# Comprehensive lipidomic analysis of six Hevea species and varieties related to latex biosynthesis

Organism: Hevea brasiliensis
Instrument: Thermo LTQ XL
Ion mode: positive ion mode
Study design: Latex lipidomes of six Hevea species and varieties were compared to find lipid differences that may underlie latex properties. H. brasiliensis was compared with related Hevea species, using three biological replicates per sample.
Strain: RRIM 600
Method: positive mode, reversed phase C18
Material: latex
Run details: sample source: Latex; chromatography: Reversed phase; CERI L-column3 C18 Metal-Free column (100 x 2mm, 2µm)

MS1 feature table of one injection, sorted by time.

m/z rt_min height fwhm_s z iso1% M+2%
949.7 26.01 1.6e4 32 1 88 -
1092.9 26.01 1.5e4 16 - - -
920.8 26.01 1.2e4 20 - - -
1069.8 26.01 1.1e4 20 1 82 -
767.7 26.01 1.1e4 16 - - -
1011.5 26.01 1.0e4 122 1 33 -
758.7 26.01 8.4e3 16 - - -
790.3 26.01 6.8e3 105 - - -
1276.4 26.08 1.5e5 16 1 114 -
1003.3 26.08 1.5e4 139 - - -
680.6 26.08 1.3e4 53 1 39 -
808.2 26.08 1.1e4 158 - - -
892.8 26.08 9.1e3 45 - - -
881.7 26.08 9.0e3 24 - - -
1390.4 26.08 6.8e3 20 - - -
683.6 26.14 9.7e4 16 - - -
907.7 26.14 9.4e4 20 1 60 22
952.8 26.14 7.4e4 20 1 69 -
866.8 26.14 1.4e4 16 - - -
930.8 26.14 1.1e4 36 - - -
894.8 26.14 1.1e4 16 - - -
1270.4 26.14 6.7e3 20 - - -
921.8 26.21 8.1e3 49 - - -
684.6 26.28 6.5e5 16 1 20 3
413.3 26.28 5.9e5 28 1 24 4
728.7 26.28 5.4e5 12 1 49 11
723.6 26.28 3.1e5 16 - - -
705.6 26.28 2.3e5 24 1 46 7
431.3 26.28 6.7e4 24 1 20 -
708.6 26.28 3.9e4 28 - - -
595.5 26.28 3.8e4 16 1 34 14
714.6 26.28 3.3e4 24 1 55 -
911.7 26.28 2.0e4 16 - - -
748.7 26.28 1.6e4 16 1 52 -
513.4 26.28 1.1e4 16 - - -
443.4 26.28 1.1e4 24 - - -
1129.9 26.28 1.1e4 177 - - -
581.5 26.28 1.0e4 16 - - -
341.1 26.28 8.6e3 85 - - -
281.1 26.28 6.9e3 65 - - -
700.6 26.35 5.7e5 20 1 48 10
695.6 26.35 3.9e5 16 1 26 5
677.6 26.35 3.4e5 16 - - -
417.3 26.35 1.9e5 16 1 28 -
937.7 26.35 1.4e5 16 1 75 19
699.6 26.35 1.1e5 16 1 49 11
457.4 26.35 1.1e5 16 1 39 -
982.8 26.35 9.4e4 16 1 64 18
485.4 26.35 8.2e4 16 1 31 -
721.6 26.35 7.4e4 24 - - -
471.4 26.35 7.0e4 16 1 34 -
715.5 26.35 7.0e4 16 1 53 9
203.1 26.35 6.6e4 24 1 10 26
679.6 26.35 4.0e4 16 - - -
205.2 26.35 3.2e4 16 - - -
621.5 26.35 2.7e4 16 - - -
750.6 26.35 2.3e4 16 - - -
959.7 26.35 2.0e4 12 1 85 -
219.1 26.35 2.0e4 20 - - -
720.6 26.35 1.9e4 16 - - -
247.2 26.35 1.7e4 24 - - -
411.3 26.35 1.7e4 24 - - -
725.7 26.35 1.6e4 12 - - -
541.5 26.35 1.5e4 24 - - -
975.7 26.35 1.5e4 20 - - -
756.7 26.35 1.5e4 20 - - -
499.4 26.35 1.3e4 12 - - -
567.5 26.35 1.0e4 20 - - -
393.3 26.35 9.5e3 20 - - -
723.6 26.35 8.3e3 20 - - -
683.6 26.48 8.8e5 24 - - -
1350.4 26.48 1.4e5 16 1 120 -
870.8 26.48 2.2e4 20 1 59 -
1466.4 26.48 1.2e4 12 - - -
1465.4 26.48 7.2e3 16 - - -
896.8 26.55 1.5e5 16 1 61 21
924.8 26.55 1.0e5 16 1 65 -
951.8 26.55 2.6e4 12 - - -
599.5 26.55 2.3e4 16 - - -
901.7 26.55 1.9e4 16 - - -
917.7 26.55 1.6e4 24 - - -
1341.4 26.55 1.4e4 20 1 119 -
736.7 26.62 1.1e5 16 - - -
708.6 26.62 1.0e5 16 1 51 13
431.4 26.62 6.8e4 16 1 34 -
691.6 26.62 3.8e4 20 1 63 -
1022.9 26.62 1.8e4 12 - - -
1066.9 26.62 1.8e4 16 - - -
738.7 26.62 1.4e4 12 - - -
1094.9 26.62 1.0e4 16 - - -
1072.8 26.62 8.4e3 20 - - -
909.8 26.68 1.3e5 16 1 67 25
954.8 26.68 9.7e4 20 1 58 18
883.7 26.68 2.5e4 16 - - -
931.7 26.68 2.0e4 12 1 48 -
947.7 26.68 1.8e4 12 1 57 -
702.6 26.68 1.3e4 44 - - -
768.7 26.68 9.5e3 28 1 49 -
415.0 26.75 7.8e3 344 1 35 -
894.8 26.82 2.4e4 20 - - -
